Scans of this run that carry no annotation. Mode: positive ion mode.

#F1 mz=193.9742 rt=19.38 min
| 181.2099 | 0.048 |;
| 170.9734 | 1.000 |;
| 170.9583 | 0.506 |;
| 153.0323 | 0.047 |;
| 152.9482 | 0.438 |;
| 148.0274 | 0.062 |;
| 142.9783 | 0.189 |;
| 141.9706 | 0.249 |;
| 135.0442 | 0.624 |;
| 130.0167 | 0.287 |;
| 112.0068 | 0.045 |;
| 111.9683 | 0.041 |;
| 108.9617 | 0.341 |;
| 107.9601 | 0.062 |;
| 101.0602 | 0.187 |;
| 100.8738 | 0.048 |;
| 87.0448 | 0.059 |;
| 64.0165 | 0.049 |;
| 60.0533 | 0.096 |;
| 59.0500 | 0.470 |;
| 58.0659 | 0.245 |;
| 50.0320 | 0.035 |

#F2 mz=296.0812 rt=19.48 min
| 296.0808 | 0.292 |;
| 279.1130 | 1.000 |;
| 278.1109 | 0.033 |;
| 261.1026 | 0.047 |;
| 259.0966 | 0.026 |;
| 247.0866 | 0.071 |;
| 233.1076 | 0.036 |;
| 229.0757 | 0.066 |;
| 227.0706 | 0.024 |;
| 213.0914 | 0.028 |;
| 197.0125 | 0.032 |;
| 179.0020 | 0.024 |;
| 176.0411 | 0.025 |;
| 173.0600 | 0.032 |;
| 163.0656 | 0.338 |;
| 162.0632 | 0.270 |;
| 161.0599 | 0.490 |;
| 149.0600 | 0.061 |;
| 137.0495 | 0.174 |;
| 136.0476 | 0.241 |;
| 135.0443 | 0.711 |;
| 133.0557 | 0.025 |;
| 132.0526 | 0.036 |;
| 131.0495 | 0.084 |;
| 109.0652 | 0.029 |;
| 87.0446 | 0.027 |;
| 59.0500 | 0.022 |

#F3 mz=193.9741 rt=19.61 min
| 190.7849 | 0.043 |;
| 176.1529 | 0.051 |;
| 170.9733 | 1.000 |;
| 170.9582 | 0.473 |;
| 156.9583 | 0.049 |;
| 152.9476 | 0.400 |;
| 148.0269 | 0.060 |;
| 142.9781 | 0.247 |;
| 141.9705 | 0.280 |;
| 135.1176 | 0.045 |;
| 135.0441 | 0.659 |;
| 130.0172 | 0.477 |;
| 129.9799 | 0.054 |;
| 114.0829 | 0.044 |;
| 111.9685 | 0.092 |;
| 108.9614 | 0.287 |;
| 101.0603 | 0.087 |;
| 66.9540 | 0.047 |;
| 64.0165 | 0.076 |;
| 60.0533 | 0.220 |;
| 59.0500 | 0.470 |;
| 58.0659 | 0.278 |

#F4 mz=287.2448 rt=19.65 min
| 270.2428 | 0.032 |;
| 240.9104 | 0.043 |;
| 226.2170 | 0.209 |;
| 222.8998 | 0.025 |;
| 60.0564 | 1.000 |

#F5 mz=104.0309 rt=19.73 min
| 90.0203 | 0.052 |;
| 87.0447 | 1.000 |;
| 86.0607 | 0.294 |;
| 81.0150 | 0.101 |;
| 69.0342 | 0.179 |;
| 62.0609 | 0.023 |;
| 60.9585 | 0.139 |;
| 60.0816 | 0.042 |;
| 58.0659 | 0.516 |

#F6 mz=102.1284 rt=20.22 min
| 102.1283 | 1.000 |;
| 88.0238 | 0.343 |;
| 85.0290 | 0.043 |;
| 79.0186 | 0.779 |;
| 74.0972 | 0.113 |;
| 70.0133 | 0.164 |;
| 61.0405 | 0.127 |;
| 56.9656 | 0.892 |

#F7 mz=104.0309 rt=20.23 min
| 90.0203 | 0.060 |;
| 87.0447 | 1.000 |;
| 86.0608 | 0.294 |;
| 81.0150 | 0.132 |;
| 69.0343 | 0.186 |;
| 62.0608 | 0.032 |;
| 60.9585 | 0.169 |;
| 60.0817 | 0.049 |;
| 58.0660 | 0.559 |

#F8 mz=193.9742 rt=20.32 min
| 171.8835 | 0.043 |;
| 170.9733 | 1.000 |;
| 170.9583 | 0.562 |;
| 156.9569 | 0.065 |;
| 155.9746 | 0.041 |;
| 153.0907 | 0.049 |;
| 152.9469 | 0.483 |;
| 148.0271 | 0.048 |;
| 147.9571 | 0.049 |;
| 142.9787 | 0.270 |;
| 141.9707 | 0.270 |;
| 135.0441 | 0.572 |;
| 133.1245 | 0.043 |;
| 130.0172 | 0.401 |;
| 112.0066 | 0.051 |;
| 111.9688 | 0.089 |;
| 108.9615 | 0.327 |;
| 107.9609 | 0.043 |;
| 101.0604 | 0.233 |;
| 64.0167 | 0.041 |;
| 60.0533 | 0.181 |;
| 59.0500 | 0.458 |;
| 58.0660 | 0.203 |;
| 57.0341 | 0.044 |

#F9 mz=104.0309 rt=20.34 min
| 90.0203 | 0.040 |;
| 87.0447 | 1.000 |;
| 86.0607 | 0.282 |;
| 81.0150 | 0.134 |;
| 72.0098 | 0.035 |;
| 69.0342 | 0.191 |;
| 62.0609 | 0.036 |;
| 61.0406 | 0.026 |;
| 60.9585 | 0.144 |;
| 60.0817 | 0.032 |;
| 58.0660 | 0.512 |

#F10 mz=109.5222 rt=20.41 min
| 96.0100 | 0.077 |;
| 87.0047 | 1.000 |;
| 77.9995 | 0.152 |

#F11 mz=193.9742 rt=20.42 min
| 184.8869 | 0.048 |;
| 170.9734 | 1.000 |;
| 170.9584 | 0.431 |;
| 153.0331 | 0.057 |;
| 152.9475 | 0.364 |;
| 142.9785 | 0.238 |;
| 141.9701 | 0.291 |;
| 135.0443 | 0.603 |;
| 130.0170 | 0.462 |;
| 111.9687 | 0.082 |;
| 108.9615 | 0.282 |;
| 101.0603 | 0.179 |;
| 89.0009 | 0.037 |;
| 64.0166 | 0.037 |;
| 60.0533 | 0.103 |;
| 59.0501 | 0.473 |;
| 58.0660 | 0.093 |

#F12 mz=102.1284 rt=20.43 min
| 102.1283 | 0.917 |;
| 88.0238 | 0.413 |;
| 87.0686 | 0.031 |;
| 85.0290 | 0.027 |;
| 79.0186 | 0.928 |;
| 74.0972 | 0.089 |;
| 70.0134 | 0.214 |;
| 61.0405 | 0.130 |;
| 58.0660 | 0.035 |;
| 56.9656 | 1.000 |

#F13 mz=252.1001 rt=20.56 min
| 252.0993 | 1.000 |;
| 224.0921 | 0.441 |;
| 196.0608 | 0.260 |;
| 187.9869 | 0.011 |;
| 120.0422 | 0.011 |;
| 116.0022 | 0.011 |;
| 101.0603 | 0.130 |;
| 97.9919 | 0.026 |;
| 87.0446 | 0.011 |;
| 80.9486 | 0.089 |;
| 59.0500 | 0.024 |

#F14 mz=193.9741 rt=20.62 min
| 170.9733 | 1.000 |;
| 170.9593 | 0.333 |;
| 152.9482 | 0.275 |;
| 150.0623 | 0.069 |;
| 142.9786 | 0.203 |;
| 141.9710 | 0.248 |;
| 138.9624 | 0.056 |;
| 135.0442 | 0.556 |;
| 130.0169 | 0.329 |;
| 111.9686 | 0.189 |;
| 108.9618 | 0.333 |;
| 101.0603 | 0.108 |;
| 82.9340 | 0.051 |;
| 64.0166 | 0.053 |;
| 60.0533 | 0.205 |;
| 59.0499 | 0.480 |;
| 58.0659 | 0.208 |;
| 52.9723 | 0.040 |

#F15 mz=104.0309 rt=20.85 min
| 90.0202 | 0.049 |;
| 87.0447 | 1.000 |;
| 86.0608 | 0.286 |;
| 81.0150 | 0.108 |;
| 69.0343 | 0.175 |;
| 68.0502 | 0.024 |;
| 62.0608 | 0.030 |;
| 61.0404 | 0.023 |;
| 60.9585 | 0.157 |;
| 60.0817 | 0.057 |;
| 58.0660 | 0.514 |

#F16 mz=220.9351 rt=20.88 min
| 101.0601 | 0.061 |;
| 90.9773 | 1.000 |;
| 87.0447 | 0.190 |;
| 59.0500 | 0.117 |

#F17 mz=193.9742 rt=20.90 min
| 170.9734 | 1.000 |;
| 170.9588 | 0.437 |;
| 152.9470 | 0.400 |;
| 148.0279 | 0.075 |;
| 147.9684 | 0.046 |;
| 142.9787 | 0.236 |;
| 141.9807 | 0.040 |;
| 141.9706 | 0.245 |;
| 135.0443 | 0.502 |;
| 133.0552 | 0.047 |;
| 130.0169 | 0.374 |;
| 119.0796 | 0.044 |;
| 111.9691 | 0.062 |;
| 108.9616 | 0.256 |;
| 101.0604 | 0.281 |;
| 82.9343 | 0.045 |;
| 64.0165 | 0.058 |;
| 60.0534 | 0.193 |;
| 59.0500 | 0.348 |;
| 58.0659 | 0.174 |

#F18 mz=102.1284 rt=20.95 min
| 102.1283 | 0.941 |;
| 88.0238 | 0.394 |;
| 85.0292 | 0.030 |;
| 79.0186 | 0.738 |;
| 74.0972 | 0.121 |;
| 74.0608 | 0.025 |;
| 70.0134 | 0.211 |;
| 61.0405 | 0.125 |;
| 58.0661 | 0.027 |;
| 56.9656 | 1.000 |

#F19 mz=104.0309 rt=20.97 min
| 90.0204 | 0.042 |;
| 87.0448 | 1.000 |;
| 86.0608 | 0.307 |;
| 81.0151 | 0.111 |;
| 69.0343 | 0.195 |;
| 62.0609 | 0.042 |;
| 60.9585 | 0.153 |;
| 60.0816 | 0.047 |;
| 58.0660 | 0.535 |

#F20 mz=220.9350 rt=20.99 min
| 101.0601 | 0.063 |;
| 90.9773 | 1.000 |;
| 87.0448 | 0.187 |;
| 59.0500 | 0.131 |

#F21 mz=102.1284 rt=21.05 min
| 102.1283 | 0.760 |;
| 88.0238 | 0.418 |;
| 85.0291 | 0.030 |;
| 79.0186 | 0.685 |;
| 74.0971 | 0.089 |;
| 70.0133 | 0.187 |;
| 61.0404 | 0.095 |;
| 58.0660 | 0.033 |;
| 56.9656 | 1.000 |

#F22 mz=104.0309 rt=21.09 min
| 90.0204 | 0.063 |;
| 87.0447 | 1.000 |;
| 86.0607 | 0.340 |;
| 81.0151 | 0.132 |;
| 69.0343 | 0.205 |;
| 62.0609 | 0.030 |;
| 61.0405 | 0.027 |;
| 60.9585 | 0.159 |;
| 60.0817 | 0.048 |;
| 58.0660 | 0.543 |

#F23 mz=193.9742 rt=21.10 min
| 170.9733 | 1.000 |;
| 170.9585 | 0.462 |;
| 166.1589 | 0.043 |;
| 156.9582 | 0.046 |;
| 155.9744 | 0.044 |;
| 152.9477 | 0.479 |;
| 148.0274 | 0.073 |;
| 142.9783 | 0.337 |;
| 141.9707 | 0.250 |;
| 135.0444 | 0.620 |;
| 130.0170 | 0.459 |;
| 129.9795 | 0.054 |;
| 111.9692 | 0.075 |;
| 108.9614 | 0.328 |;
| 107.9604 | 0.049 |;
| 103.0220 | 0.038 |;
| 101.0601 | 0.251 |;
| 89.0229 | 0.046 |;
| 60.0534 | 0.103 |;
| 59.0501 | 0.423 |;
| 58.0660 | 0.188 |

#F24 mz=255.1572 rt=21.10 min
| 255.1568 | 1.000 |;
| 237.1495 | 0.017 |;
| 209.1534 | 0.005 |;
| 208.9628 | 0.006 |;
| 199.0971 | 0.005 |;
| 163.0749 | 0.006 |;
| 64.0168 | 0.006 |;
| 57.0709 | 0.005 |

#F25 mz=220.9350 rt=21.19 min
| 101.0603 | 0.057 |;
| 90.9773 | 1.000 |;
| 87.0448 | 0.189 |;
| 59.0500 | 0.132 |

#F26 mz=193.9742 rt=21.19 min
| 170.9736 | 1.000 |;
| 170.9586 | 0.620 |;
| 155.9745 | 0.065 |;
| 152.9475 | 0.407 |;
| 142.9785 | 0.302 |;
| 141.9707 | 0.301 |;
| 138.1259 | 0.044 |;
| 135.0443 | 0.765 |;
| 130.0168 | 0.523 |;
| 112.0069 | 0.055 |;
| 111.9687 | 0.254 |;
| 108.9619 | 0.358 |;
| 107.9601 | 0.071 |;
| 101.0605 | 0.254 |;
| 87.0444 | 0.055 |;
| 64.0167 | 0.106 |;
| 60.0533 | 0.215 |;
| 59.0500 | 0.527 |;
| 58.0890 | 0.041 |;
| 58.0659 | 0.352 |

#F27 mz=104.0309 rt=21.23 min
| 90.0201 | 0.041 |;
| 87.0447 | 1.000 |;
| 86.0607 | 0.290 |;
| 81.0151 | 0.139 |;
| 72.0098 | 0.028 |;
| 69.0342 | 0.196 |;
| 62.0609 | 0.047 |;
| 61.0404 | 0.025 |;
| 60.9585 | 0.188 |;
| 60.0817 | 0.046 |;
| 58.0660 | 0.521 |

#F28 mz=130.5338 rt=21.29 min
| 113.9641 | 0.297 |;
| 110.0206 | 0.032 |;
| 99.0142 | 0.031 |;
| 96.0099 | 0.076 |;
| 87.0047 | 1.000 |;
| 84.0450 | 0.030 |;
| 77.9994 | 0.161 |

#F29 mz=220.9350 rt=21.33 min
| 101.0602 | 0.082 |;
| 90.9773 | 1.000 |;
| 87.0447 | 0.178 |;
| 59.0500 | 0.122 |

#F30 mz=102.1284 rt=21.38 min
| 102.1283 | 0.856 |;
| 88.0238 | 0.342 |;
| 85.0289 | 0.048 |;
| 79.0186 | 0.782 |;
| 74.0972 | 0.095 |;
| 70.0133 | 0.234 |;
| 61.0405 | 0.120 |;
| 58.0659 | 0.036 |;
| 56.9656 | 1.000 |

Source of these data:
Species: Piper methysticum
Mass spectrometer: Q Exactive
Sample: material: leaf; strain: Honokane
Project: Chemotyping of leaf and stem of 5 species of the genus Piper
